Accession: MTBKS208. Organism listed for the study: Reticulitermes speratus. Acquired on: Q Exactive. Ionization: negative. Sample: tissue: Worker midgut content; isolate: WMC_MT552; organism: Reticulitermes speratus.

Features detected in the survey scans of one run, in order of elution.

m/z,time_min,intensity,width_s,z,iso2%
460.857,26.41,1.4e4,44,-,-
425.842,26.43,1.8e4,14,-,-
536.808,26.48,1.5e4,69,-,-
586.820,26.48,1.4e4,11,-,-
488.810,26.54,1.6e4,26,-,-
336.859,26.54,1.5e4,18,-,-
480.852,26.56,1.5e4,20,-,-
491.262,26.62,3.1e4,48,1,-
520.216,26.65,1.7e4,33,-,-
459.875,26.65,1.5e4,25,-,-
488.879,26.68,1.4e4,20,-,-
344.877,26.70,3.1e4,45,-,-
517.833,26.73,4.0e4,314,-,-
404.847,26.73,2.6e4,6,1,-
703.263,26.73,1.6e4,61,-,-
487.811,26.76,2.0e4,86,-,-
469.867,26.76,1.4e4,57,-,-
368.889,26.79,1.4e4,23,-,-
601.794,26.81,1.8e4,60,-,-
422.944,26.87,1.8e4,31,-,-
508.437,26.89,1.6e4,11,-,-
613.230,26.92,2.9e4,16,-,-
519.239,26.92,2.3e4,26,-,-
657.257,26.92,1.5e4,46,-,-
404.918,26.92,1.5e4,35,-,-
599.232,26.95,2.6e4,20,-,-
483.263,26.95,2.4e4,21,1,-
597.256,26.98,3.1e4,20,1,-
270.891,26.98,1.7e4,37,-,-
628.187,27.01,1.9e4,19,-,-
468.896,27.01,1.6e4,11,-,-
385.895,27.01,1.5e4,70,-,-
490.286,27.03,1.4e4,113,-,-
660.709,27.06,3.2e4,10,-,-
535.805,27.06,1.6e4,33,-,-
414.912,27.06,1.4e4,38,-,-
295.043,27.11,1.5e4,23,-,-
369.301,27.17,1.8e4,11,-,-
505.332,27.17,1.6e4,6,-,-
340.907,27.19,1.5e4,26,-,-
437.990,27.19,1.4e4,134,-,-
550.798,27.19,1.4e4,35,-,-
540.823,27.22,3.7e4,80,-,-
488.809,27.22,3.6e4,6,-,-
609.521,27.22,2.5e4,10,-,-
404.847,27.22,2.5e4,6,-,-
465.821,27.22,2.0e4,10,-,-
334.865,27.22,2.0e4,11,-,-
518.832,27.22,1.8e4,48,-,-
602.794,27.22,1.4e4,19,-,-
454.892,27.22,1.4e4,21,-,-
453.822,27.27,2.3e4,28,-,-
460.857,27.27,1.6e4,23,-,-
401.882,27.27,1.5e4,52,-,-
313.239,27.27,1.5e4,42,-,-
448.831,27.27,1.4e4,34,-,-
520.777,27.30,1.6e4,70,-,-
348.859,27.34,3.9e4,8,-,-
221.946,27.34,2.8e4,11,-,-
432.820,27.34,2.1e4,20,-,-
588.765,27.34,1.4e4,30,-,-
557.833,27.34,1.4e4,36,-,-
411.384,27.43,3.6e4,12,-,-
547.154,27.43,1.5e4,68,-,-
446.833,27.43,1.4e4,70,-,-
392.869,27.45,1.7e4,53,-,-
480.852,27.45,1.5e4,97,-,-
321.904,27.48,2.3e4,56,-,-
502.858,27.48,2.0e4,23,-,-
511.818,27.48,1.8e4,48,-,-
278.902,27.53,3.6e4,15,-,-
404.847,27.53,3.3e4,10,-,-
556.796,27.53,3.1e4,22,-,-
310.858,27.53,3.1e4,11,-,-
349.867,27.53,2.4e4,20,-,-
521.774,27.53,2.4e4,8,-,-
459.805,27.53,2.3e4,13,-,-
450.845,27.53,2.1e4,45,-,-
318.907,27.53,2.0e4,20,-,-
624.784,27.53,1.9e4,11,-,-
608.811,27.55,2.2e4,45,-,-
424.868,27.58,1.4e4,74,-,-
437.815,27.61,2.4e4,14,-,-
305.861,27.61,1.9e4,10,-,-
351.942,27.61,1.4e4,53,-,-
473.837,27.64,1.7e4,22,-,-
586.820,27.64,1.5e4,72,-,-
357.061,27.64,1.4e4,111,-,-
562.814,27.67,1.9e4,129,-,-
230.956,27.70,1.5e4,194,-,-
459.874,27.73,1.5e4,32,-,-
386.861,27.73,1.4e4,50,-,-
592.837,27.76,2.4e4,54,-,-
432.856,27.76,2.0e4,57,-,-
411.882,27.79,1.4e4,64,-,-
488.809,27.81,1.7e4,61,-,-
443.865,27.81,1.5e4,53,-,-
395.864,27.81,1.5e4,38,-,-
490.809,27.86,1.6e4,68,-,-
346.177,27.91,1.9e4,8,-,-
238.932,27.91,1.6e4,16,-,-
588.764,27.91,1.4e4,26,-,-
564.344,27.93,4.2e4,11,1,-
315.050,27.93,1.4e4,77,-,-
346.873,27.99,1.9e4,11,-,-
703.263,27.99,1.4e4,34,-,-
495.844,28.03,1.5e4,73,-,-
578.789,28.10,1.4e4,7,-,-
232.914,28.18,2.3e4,67,-,-
348.870,28.18,1.5e4,18,-,-
336.859,28.18,1.5e4,12,-,-
353.856,28.22,1.5e4,10,-,-
447.923,28.31,1.8e4,160,-,-
717.520,28.34,2.6e4,16,-,-
437.990,28.34,1.4e4,10,-,-
400.836,28.36,1.9e4,111,-,-
451.868,28.36,1.6e4,93,-,-
267.848,28.36,1.5e4,26,-,-
543.284,28.36,1.4e4,27,-,-
676.800,28.36,1.4e4,22,-,-
286.865,28.41,1.5e4,21,-,-
437.847,28.47,2.2e4,57,-,-
414.912,28.47,1.4e4,42,-,-
555.798,28.52,1.7e4,159,-,-
302.943,28.52,1.6e4,133,-,-
475.812,28.54,2.2e4,89,-,-
502.858,28.57,1.7e4,38,-,-
384.935,28.57,1.7e4,45,-,-
454.893,28.57,1.4e4,17,-,-
376.891,28.57,1.4e4,26,-,-
309.856,28.60,1.9e4,22,-,-
278.903,28.60,1.5e4,58,-,-
805.487,28.65,3.7e4,10,-,-
608.811,28.65,2.2e4,23,-,-
402.834,28.65,1.5e4,17,-,-
355.322,28.68,1.8e4,12,-,-
480.990,28.68,1.5e4,86,-,-
411.882,28.68,1.5e4,50,-,-
257.960,28.68,1.4e4,23,-,-
461.807,28.73,1.5e4,17,-,-
432.820,28.76,1.4e4,39,-,-
264.874,28.78,1.7e4,47,-,-
518.833,28.78,1.6e4,76,-,-
332.861,28.78,1.5e4,55,-,-
403.849,28.81,3.5e4,436,-,-
226.966,28.81,2.5e4,253,-,-
463.897,28.81,1.4e4,14,-,-
530.866,28.83,2.8e4,108,-,-
453.883,28.83,1.5e4,30,-,-
446.833,28.83,1.4e4,25,-,-
370.931,28.86,2.1e4,87,-,-
547.155,28.86,1.7e4,23,-,-
630.802,28.86,1.6e4,29,-,-
437.989,28.86,1.4e4,42,-,-
613.471,28.89,3.5e4,12,-,-
495.318,28.89,2.7e4,22,-,-
248.900,28.89,2.3e4,28,-,-
404.848,28.89,1.5e4,17,-,-
422.945,28.89,1.4e4,89,-,-
539.265,28.92,2.5e4,27,-,-
646.197,28.92,2.5e4,14,-,-
586.185,28.92,2.3e4,19,-,-
468.896,28.92,2.1e4,56,-,-
551.216,28.92,1.8e4,18,-,-
421.842,28.92,1.6e4,59,-,-
496.825,28.92,1.5e4,29,-,-
252.916,28.92,1.4e4,19,-,-
468.281,28.95,4.0e4,12,-,-
495.299,28.95,3.9e4,14,-,-
446.905,28.95,2.5e4,75,-,-
660.709,28.95,2.1e4,40,-,-
502.859,28.95,1.8e4,33,-,-
368.889,28.95,1.8e4,29,-,-
448.831,28.95,1.4e4,36,-,-
451.867,28.95,1.4e4,17,-,-
294.954,28.98,2.1e4,25,-,-
831.503,28.98,1.9e4,24,-,-
259.934,28.98,1.8e4,52,-,-
254.906,28.98,1.4e4,64,-,-
473.836,28.98,1.4e4,23,-,-
496.157,29.04,1.5e4,150,-,-
376.891,29.06,1.6e4,9,-,-
617.243,29.06,1.5e4,17,-,-
315.833,29.09,1.4e4,14,-,-
243.947,29.12,1.6e4,96,-,-
278.987,29.16,1.4e4,64,-,-
508.779,29.19,1.4e4,11,-,-
500.784,29.22,1.4e4,14,-,-
392.869,29.22,1.4e4,96,-,-
404.919,29.25,1.7e4,30,-,-
309.860,29.25,1.4e4,26,-,-
881.518,29.35,3.7e4,10,1,-
374.846,29.35,1.4e4,48,-,-
703.263,29.41,2.0e4,70,-,-
490.809,29.41,1.4e4,12,-,-
454.893,29.41,1.4e4,23,-,-
424.910,29.44,1.9e4,76,-,-
496.826,29.44,1.6e4,58,-,-
451.867,29.50,1.5e4,75,-,-
398.887,29.50,1.4e4,22,-,-
